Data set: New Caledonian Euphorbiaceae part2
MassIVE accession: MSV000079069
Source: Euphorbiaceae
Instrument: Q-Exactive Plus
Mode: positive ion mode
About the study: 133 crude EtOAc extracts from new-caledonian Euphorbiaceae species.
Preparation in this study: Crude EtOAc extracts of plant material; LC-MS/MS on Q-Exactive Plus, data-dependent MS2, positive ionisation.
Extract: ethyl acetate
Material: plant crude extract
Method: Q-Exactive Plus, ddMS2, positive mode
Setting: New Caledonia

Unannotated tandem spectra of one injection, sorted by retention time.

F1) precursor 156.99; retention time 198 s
53.940  4, 61.011  3, 72.938  2, 74.938  13, 78.997  16, 92.948  4, 97.008  31, 106.992  93, 110.071  2, 113.964  2, 115.964  46, 116.005  3, 125.002  100, 126.955  5, 133.950  3, 133.974  7

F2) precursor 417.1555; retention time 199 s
74.064  5, 98.097  18, 131.154  5, 163.075  6, 167.070  100, 168.073  6, 173.060  28, 181.049  68, 182.155  6, 191.070  31, 230.215  5, 417.155  75

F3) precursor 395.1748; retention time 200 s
96.081  3, 98.097  100, 99.100  3, 182.154  14, 294.090  3, 311.117  49, 312.119  5, 395.173  4

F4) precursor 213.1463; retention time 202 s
55.935  6, 61.011  3, 64.943  14, 69.070  3, 81.070  3, 83.086  4, 88.076  100, 105.070  2, 114.055  4, 131.082  4, 135.928  2, 141.001  5, 157.101  3, 171.117  3, 172.914  3, 174.984  3, 183.911  4, 190.924  4, 201.923  3, 213.146  40

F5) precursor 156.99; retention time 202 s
53.940  3, 61.011  3, 72.938  2, 74.938  13, 78.997  18, 92.948  4, 97.008  32, 106.992  95, 115.964  44, 116.005  3, 125.003  100, 126.955  5, 133.950  2, 133.975  8

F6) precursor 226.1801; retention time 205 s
55.055  18, 57.071  23, 67.055  27, 69.070  32, 71.086  12, 81.070  56, 83.086  73, 93.070  24, 95.086  59, 97.065  18, 97.101  49, 100.076  16, 107.086  43, 111.081  16, 114.092  12, 121.101  41, 124.112  16, 138.127  11, 163.148  57, 180.174  100, 181.160  13, 226.180  33

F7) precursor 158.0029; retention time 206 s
55.935  29, 72.938  4, 73.945  3, 74.938  5, 76.933  3, 78.997  19, 88.969  6, 89.940  2, 90.948  6, 97.008  27, 106.992  100, 107.951  6, 114.972  4, 115.964  11, 117.935  4, 117.960  8, 125.002  92, 125.961  3, 128.951  40, 135.945  19, 146.961  10, 153.956  5

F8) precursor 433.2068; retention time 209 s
55.055  6, 73.029  2, 83.050  10, 83.086  2, 101.060  4, 111.044  24, 113.060  3, 127.075  6, 129.055  3, 155.070  100, 156.074  7, 173.081  21, 217.107  8

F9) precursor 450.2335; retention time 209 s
64.042  13, 83.049  3, 111.044  13, 127.075  3, 129.055  3, 155.070  100, 156.074  7, 173.081  26, 217.107  17, 389.178  4, 433.205  5

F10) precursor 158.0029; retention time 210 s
55.935  28, 72.938  5, 73.945  2, 74.938  4, 76.933  3, 78.997  20, 88.969  5, 89.940  2, 90.948  6, 97.008  27, 106.992  100, 107.951  5, 114.972  4, 115.964  13, 117.935  4, 117.960  9, 125.003  88, 125.961  2, 128.951  37, 135.945  19, 146.961  9, 153.956  5

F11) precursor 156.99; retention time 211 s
53.940  4, 61.011  2, 72.938  2, 74.938  13, 78.997  17, 92.948  4, 97.008  28, 106.992  93, 110.071  2, 113.964  2, 115.964  43, 116.005  2, 125.002  100, 126.955  5, 133.950  2, 133.975  7

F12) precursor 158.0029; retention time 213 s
55.935  28, 63.003  3, 72.938  4, 74.938  5, 76.933  3, 78.997  20, 88.969  5, 89.940  3, 90.948  6, 97.008  25, 106.992  100, 107.951  5, 114.972  4, 115.964  11, 117.935  3, 117.960  8, 125.003  85, 125.961  3, 128.951  37, 135.945  18, 146.961  9, 153.956  4

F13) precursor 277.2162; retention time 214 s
55.055  30, 67.055  49, 69.070  32, 71.086  29, 79.055  44, 81.070  65, 83.086  26, 91.055  19, 93.070  100, 95.086  52, 97.101  17, 105.070  29, 107.086  59, 109.101  26, 111.080  24, 121.101  45, 133.101  25, 135.117  46, 147.117  23, 149.132  23, 161.132  19, 277.216  60

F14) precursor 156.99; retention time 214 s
53.940  3, 61.011  2, 74.938  15, 78.997  18, 92.948  5, 97.008  30, 106.992  93, 110.072  3, 113.964  3, 114.967  2, 115.964  52, 116.005  2, 125.003  100, 126.955  5, 133.950  2, 133.975  9

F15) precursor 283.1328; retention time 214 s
71.050  14, 89.060  6, 183.081  6, 197.096  98, 198.099  6, 199.111  19, 200.201  6, 208.884  6, 211.112  67, 213.091  29, 213.889  7, 221.095  6, 223.111  52, 223.893  6, 224.083  13, 225.091  69, 231.900  16, 236.878  14, 239.106  100, 240.110  16, 241.122  74, 283.132  71

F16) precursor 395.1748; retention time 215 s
98.097  100, 182.154  15, 269.025  5, 311.117  50, 312.120  5

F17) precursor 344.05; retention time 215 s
269.008  4, 270.015  2, 273.039  3, 285.039  12, 286.011  7, 297.003  2, 301.034  9, 312.026  3, 313.034  100, 314.041  5, 315.013  12, 329.029  15, 330.037  93, 344.052  7

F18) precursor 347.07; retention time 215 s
285.038  3, 286.043  14, 287.047  5, 302.038  2, 313.032  12, 314.037  100, 315.041  32, 316.016  13, 316.047  2, 317.019  4, 330.035  10, 331.040  93, 332.042  29, 347.066  25

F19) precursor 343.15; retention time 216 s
197.096  10, 237.127  3, 241.013  9, 255.138  6, 269.008  36, 270.016  7, 273.039  30, 283.023  8, 286.010  58, 287.018  5, 297.003  19, 299.018  2, 300.026  3, 301.034  67, 313.033  3, 314.005  2, 329.029  100, 330.036  3

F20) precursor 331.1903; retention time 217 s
55.055  2, 81.070  2, 95.085  3, 107.086  4, 109.102  11, 121.102  3, 125.096  17, 135.080  15, 137.096  2, 147.081  2, 163.075  100, 163.112  9, 164.079  3, 177.091  21, 181.122  7, 187.075  3, 189.091  4, 201.091  3, 203.107  2, 285.851  3, 295.169  4, 313.180  7

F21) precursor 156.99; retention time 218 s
53.940  3, 72.938  2, 74.938  13, 78.997  18, 92.948  4, 97.008  32, 106.992  98, 110.072  2, 113.964  2, 115.964  48, 125.003  100, 126.955  5, 133.950  2, 133.975  8

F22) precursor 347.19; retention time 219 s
61.011  3, 79.022  3, 81.070  2, 105.070  3, 158.026  2, 160.089  2, 163.075  3, 185.096  2, 199.111  20, 206.123  2, 213.126  3, 214.134  13, 241.158  100, 242.163  16, 281.153  3, 314.187  45, 315.039  5, 315.156  3, 315.191  3, 316.049  3, 331.040  3, 332.041  12

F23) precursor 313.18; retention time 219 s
185.096  2, 199.111  13, 213.127  2, 214.134  4, 218.868  2, 227.106  100, 228.110  9, 241.158  23

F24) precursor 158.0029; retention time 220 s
55.935  26, 63.003  2, 72.938  5, 73.945  3, 74.938  6, 76.933  3, 78.997  20, 88.969  5, 89.940  3, 90.948  6, 97.008  25, 106.992  100, 107.951  5, 114.972  4, 115.964  11, 117.935  4, 117.960  9, 125.002  81, 128.951  36, 135.945  17, 146.961  8, 153.956  4

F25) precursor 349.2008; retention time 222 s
81.070  3, 133.102  4, 160.088  6, 163.075  10, 187.111  5, 188.119  18, 197.096  3, 199.112  4, 211.112  5, 214.136  3, 225.128  5, 226.135  5, 239.144  3, 255.175  4, 265.159  51, 271.059  4, 283.168  48, 298.193  6, 301.179  12, 303.085  3, 316.203  100, 317.206  13

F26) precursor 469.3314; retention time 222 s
63.921  46, 81.070  47, 93.070  41, 95.086  81, 105.070  52, 107.086  98, 109.101  58, 119.086  100, 121.101  88, 131.086  37, 133.101  77, 145.101  71, 147.117  50, 159.117  72, 173.133  61, 175.148  39, 185.132  51, 187.148  90, 199.148  60, 201.164  85, 203.143  41, 213.164  46

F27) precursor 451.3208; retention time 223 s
81.070  48, 93.070  38, 95.086  73, 105.070  49, 107.086  72, 109.101  62, 119.086  100, 121.101  81, 123.117  36, 133.101  71, 135.117  40, 145.101  68, 147.117  42, 159.117  63, 161.132  44, 173.133  58, 175.148  47, 185.133  37, 187.148  77, 199.148  60, 201.164  71, 213.163  45

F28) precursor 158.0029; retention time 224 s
55.935  25, 63.003  2, 72.938  4, 73.945  2, 74.938  5, 76.933  3, 78.997  20, 88.969  4, 89.940  2, 90.948  6, 97.008  26, 106.992  100, 107.951  6, 114.972  4, 115.964  13, 117.935  4, 117.960  9, 125.003  83, 128.951  35, 135.945  17, 146.961  9, 153.956  4

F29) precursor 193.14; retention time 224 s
72.045  4, 100.076  8, 119.049  100, 120.053  17, 193.142  12

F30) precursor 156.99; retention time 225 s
53.940  2, 72.938  2, 74.938  16, 78.997  17, 92.948  5, 97.008  30, 106.992  95, 110.072  2, 113.964  2, 115.964  52, 125.003  100, 126.955  4, 133.950  2, 133.975  9

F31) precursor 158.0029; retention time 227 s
55.935  25, 72.938  5, 73.945  2, 74.938  5, 76.933  3, 78.997  19, 88.969  5, 89.940  2, 90.948  6, 97.008  28, 106.992  100, 107.951  6, 114.972  4, 115.964  14, 117.935  3, 117.960  10, 125.003  92, 125.961  2, 128.951  36, 135.945  17, 146.961  9, 153.956  5

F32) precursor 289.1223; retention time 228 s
53.050  2, 57.071  27, 63.953  26, 63.957  10, 67.055  3, 93.070  2, 97.008  4, 127.112  4, 145.007  42, 151.018  4, 163.018  100, 181.028  28, 205.103  3, 221.097  3, 223.111  4, 231.116  3, 233.094  7, 243.117  8, 249.128  26, 251.106  23, 261.127  56, 262.131  4

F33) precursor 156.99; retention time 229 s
53.940  3, 72.938  2, 74.938  16, 78.997  15, 92.948  6, 97.008  31, 106.992  94, 110.071  2, 113.964  3, 115.964  57, 125.003  100, 126.955  4, 133.950  3, 133.975  10

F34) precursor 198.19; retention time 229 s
69.070  3, 74.097  6, 83.086  3, 97.101  2, 100.076  2, 106.992  2, 114.092  3, 125.003  4, 165.054  100, 166.058  32, 167.059  2, 174.985  5, 184.088  3

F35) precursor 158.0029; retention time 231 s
55.935  24, 72.938  4, 73.946  2, 74.938  6, 76.933  3, 78.997  20, 88.969  4, 89.940  2, 90.948  5, 97.008  24, 106.992  100, 107.951  5, 114.972  4, 115.964  14, 117.935  3, 117.960  11, 125.003  82, 128.951  32, 133.975  2, 135.945  15, 146.961  7, 153.956  4

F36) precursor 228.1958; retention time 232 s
55.055  23, 67.055  36, 69.070  27, 81.070  50, 83.086  41, 93.070  13, 95.086  100, 97.065  9, 97.102  21, 107.086  9, 109.101  64, 119.086  10, 123.117  10, 133.101  10, 142.950  8, 147.116  7, 155.085  12, 169.064  26, 175.148  20, 183.080  38, 187.076  11, 212.065  9

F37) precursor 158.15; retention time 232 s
55.935  27, 57.071  6, 72.938  5, 73.946  3, 76.933  4, 78.998  21, 88.969  5, 89.940  2, 90.948  6, 97.008  24, 102.092  23, 106.992  100, 107.951  6, 114.972  5, 117.935  4, 117.960  12, 125.003  80, 128.951  38, 135.945  19, 146.961  9, 153.956  4, 158.154  54

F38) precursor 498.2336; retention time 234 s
64.056  100, 114.948  6, 119.868  6, 155.070  43, 185.012  6, 193.048  22, 224.051  29, 233.057  10, 237.075  10, 242.072  6, 246.065  14, 281.102  23, 323.966  7, 409.147  10

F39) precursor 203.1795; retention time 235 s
67.055  6, 69.070  8, 81.070  21, 84.960  33, 91.055  5, 93.070  17, 95.086  57, 105.070  31, 107.086  33, 109.101  42, 119.086  52, 121.101  17, 123.117  10, 133.101  34, 135.117  3, 147.117  50, 161.132  24, 162.974  7, 175.148  22, 180.984  8, 185.132  5, 203.179  100

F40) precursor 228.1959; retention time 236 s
55.055  21, 57.071  3, 67.055  28, 69.071  18, 79.055  5, 81.070  39, 83.086  41, 85.065  3, 93.070  10, 95.086  100, 96.089  9, 97.101  21, 105.070  6, 107.086  8, 109.101  53, 111.081  7, 119.086  9, 121.101  3, 123.117  8, 133.101  15, 147.117  8, 175.148  17

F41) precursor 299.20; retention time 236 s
81.070  19, 95.086  25, 111.081  19, 147.080  63, 159.080  18, 160.088  16, 161.096  29, 173.096  61, 185.096  42, 187.112  41, 188.120  25, 197.096  97, 199.112  55, 201.127  21, 211.112  72, 213.127  40, 225.127  50, 239.143  62, 241.159  35, 267.174  100, 281.190  48, 299.200  50

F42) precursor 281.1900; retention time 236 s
55.055  8, 81.070  11, 95.086  34, 107.086  6, 109.101  11, 159.080  6, 161.096  7, 173.096  20, 185.096  16, 187.112  52, 197.096  23, 197.132  7, 199.112  21, 201.128  8, 211.112  46, 213.127  8, 225.127  49, 226.133  10, 239.143  33, 252.151  7, 253.158  11, 281.190  100

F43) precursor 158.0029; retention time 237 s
55.935  22, 63.003  3, 72.938  4, 74.938  5, 76.934  3, 78.998  20, 88.969  4, 90.948  5, 95.050  5, 97.008  20, 102.092  11, 106.992  100, 107.951  4, 114.972  4, 115.964  14, 117.935  3, 117.960  10, 125.003  71, 128.951  28, 135.945  14, 146.961  6, 153.956  3

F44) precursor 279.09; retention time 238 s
149.023  2, 201.046  10, 202.049  1, 219.057  25, 220.060  2, 279.093  100

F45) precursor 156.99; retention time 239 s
53.940  3, 61.011  2, 72.938  2, 74.938  18, 78.998  18, 92.949  6, 95.049  3, 97.008  30, 102.092  6, 106.992  97, 110.071  2, 113.964  2, 115.964  66, 125.003  100, 126.956  4, 133.975  11

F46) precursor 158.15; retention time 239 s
55.935  27, 72.938  4, 73.945  3, 76.933  4, 78.997  19, 88.969  4, 90.948  6, 95.049  3, 97.008  26, 102.092  8, 106.992  100, 107.951  5, 114.972  4, 117.935  3, 117.960  12, 125.003  87, 125.961  2, 128.951  37, 135.945  19, 146.961  8, 153.956  5, 158.154  19

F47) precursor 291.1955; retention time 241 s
55.055  37, 67.055  39, 79.055  51, 81.070  79, 91.054  36, 93.070  42, 95.086  38, 97.102  33, 105.070  39, 107.086  43, 109.065  45, 117.070  46, 119.086  83, 121.065  31, 131.086  53, 135.080  100, 143.085  28, 145.101  64, 147.080  74, 149.096  28, 161.096  30, 273.185  35

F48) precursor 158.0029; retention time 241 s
55.935  23, 63.003  2, 72.938  4, 74.938  5, 76.933  4, 78.997  20, 88.969  4, 89.940  2, 90.948  5, 97.008  24, 102.092  6, 106.992  100, 107.951  5, 114.972  4, 115.964  14, 117.935  4, 117.960  10, 125.003  80, 128.951  30, 135.945  15, 146.961  6, 153.956  3

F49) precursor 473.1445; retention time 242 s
95.086  3, 133.028  3, 149.023  100, 150.027  5, 175.039  16, 193.049  46, 194.053  4, 203.179  2, 219.065  5, 263.091  2, 341.065  50, 342.068  9, 343.082  2, 359.076  31, 360.079  3, 385.091  51, 386.095  8, 429.117  23, 430.121  4, 473.144  6

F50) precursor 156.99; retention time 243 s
53.940  3, 64.013  2, 74.938  18, 78.998  17, 92.948  5, 97.008  28, 102.092  4, 106.992  93, 110.071  2, 113.964  2, 115.964  58, 125.003  100, 126.955  4, 133.950  2, 133.975  10

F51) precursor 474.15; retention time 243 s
107.086  3, 121.101  3, 133.028  3, 133.101  3, 149.023  100, 150.027  12, 175.039  15, 175.148  3, 193.049  46, 194.053  7, 219.065  4, 263.091  3, 341.065  46, 342.069  17, 343.078  3, 359.076  24, 360.080  9, 385.091  42, 386.096  18, 429.118  19, 430.121  8, 474.147  3

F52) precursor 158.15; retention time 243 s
55.935  26, 72.938  4, 73.945  2, 76.934  4, 78.998  20, 88.969  5, 89.940  2, 90.948  6, 97.008  28, 102.092  6, 106.992  100, 107.951  6, 114.972  4, 117.935  3, 117.960  13, 125.003  92, 125.961  3, 128.951  34, 135.945  18, 146.961  9, 153.956  5, 158.154  14

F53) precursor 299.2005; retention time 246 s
69.070  15, 81.070  15, 95.086  15, 97.101  6, 105.070  8, 109.101  15, 123.117  54, 135.080  8, 163.075  100, 185.096  6, 189.090  31, 197.095  6, 199.111  8, 203.106  72, 211.111  22, 213.127  24, 215.106  33, 227.107  7, 229.122  28, 243.137  16, 281.189  9, 299.200  41

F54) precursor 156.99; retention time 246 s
53.940  2, 72.938  2, 74.938  19, 78.997  18, 92.948  6, 97.008  30, 102.092  3, 106.992  97, 110.071  2, 115.964  60, 125.003  100, 126.955  4, 133.975  10

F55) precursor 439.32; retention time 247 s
95.086  20, 107.086  21, 109.102  14, 119.086  24, 121.101  23, 133.101  22, 145.101  19, 147.044  100, 147.116  13, 159.117  12, 161.096  18, 161.132  13, 163.148  14, 173.132  12, 175.148  22, 177.164  30, 187.148  37, 189.128  13, 189.164  25, 201.164  40, 203.143  32, 203.180  18

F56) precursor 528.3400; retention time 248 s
56.051  3, 59.071  3, 65.884  4, 239.917  3, 483.344  83, 484.347  45, 528.337  100

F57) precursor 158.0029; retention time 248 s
55.935  21, 72.938  3, 74.938  5, 76.933  3, 78.998  19, 88.969  3, 90.948  6, 97.008  24, 102.092  5, 106.992  100, 107.951  5, 114.972  3, 115.964  15, 117.935  3, 117.960  11, 125.003  86, 128.951  31, 130.008  2, 133.975  2, 135.945  14, 146.961  7, 153.956  4

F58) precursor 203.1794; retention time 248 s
67.055  5, 69.071  5, 81.070  19, 84.960  16, 91.055  3, 93.070  12, 95.086  53, 96.089  3, 105.070  17, 107.086  31, 109.101  36, 119.086  18, 121.101  17, 123.117  7, 133.101  25, 147.117  40, 148.120  2, 161.132  16, 162.973  3, 175.148  10, 180.984  3, 203.179  100

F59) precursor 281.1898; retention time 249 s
67.055  6, 69.070  10, 81.070  13, 93.070  4, 95.086  34, 107.086  11, 109.101  20, 149.023  4, 159.081  9, 173.096  22, 185.096  14, 187.112  41, 197.097  24, 199.112  19, 201.127  4, 211.111  48, 212.115  8, 213.127  10, 225.127  40, 234.952  15, 239.143  31, 281.190  100

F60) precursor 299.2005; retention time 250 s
81.070  27, 95.086  33, 121.101  14, 147.080  85, 159.080  14, 161.096  37, 173.096  61, 175.112  20, 185.096  36, 187.112  51, 188.120  14, 197.096  83, 199.111  79, 211.111  100, 212.117  15, 213.127  43, 225.127  52, 239.143  80, 241.158  43, 267.174  47, 281.190  61, 299.200  76

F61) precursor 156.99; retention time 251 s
53.940  3, 72.938  2, 74.938  20, 78.997  18, 92.948  6, 97.008  31, 102.092  4, 106.992  97, 113.964  2, 115.964  65, 125.003  100, 126.956  4, 133.950  2, 133.974  10

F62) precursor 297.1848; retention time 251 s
69.070  8, 71.086  5, 81.070  7, 83.086  6, 93.070  6, 95.086  16, 107.085  11, 109.101  5, 135.116  5, 173.096  7, 185.097  5, 187.075  5, 187.112  5, 189.091  5, 195.117  5, 211.112  100, 212.115  7, 227.106  24, 237.127  18, 261.164  16, 279.173  14, 297.184  27

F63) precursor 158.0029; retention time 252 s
55.935  20, 72.938  3, 74.938  6, 76.933  4, 78.997  19, 88.969  3, 90.948  4, 92.948  2, 97.008  27, 102.092  4, 106.992  100, 107.951  5, 114.972  3, 115.964  16, 117.935  3, 117.960  12, 125.003  89, 128.951  28, 133.974  2, 135.945  13, 146.961  6, 153.956  4
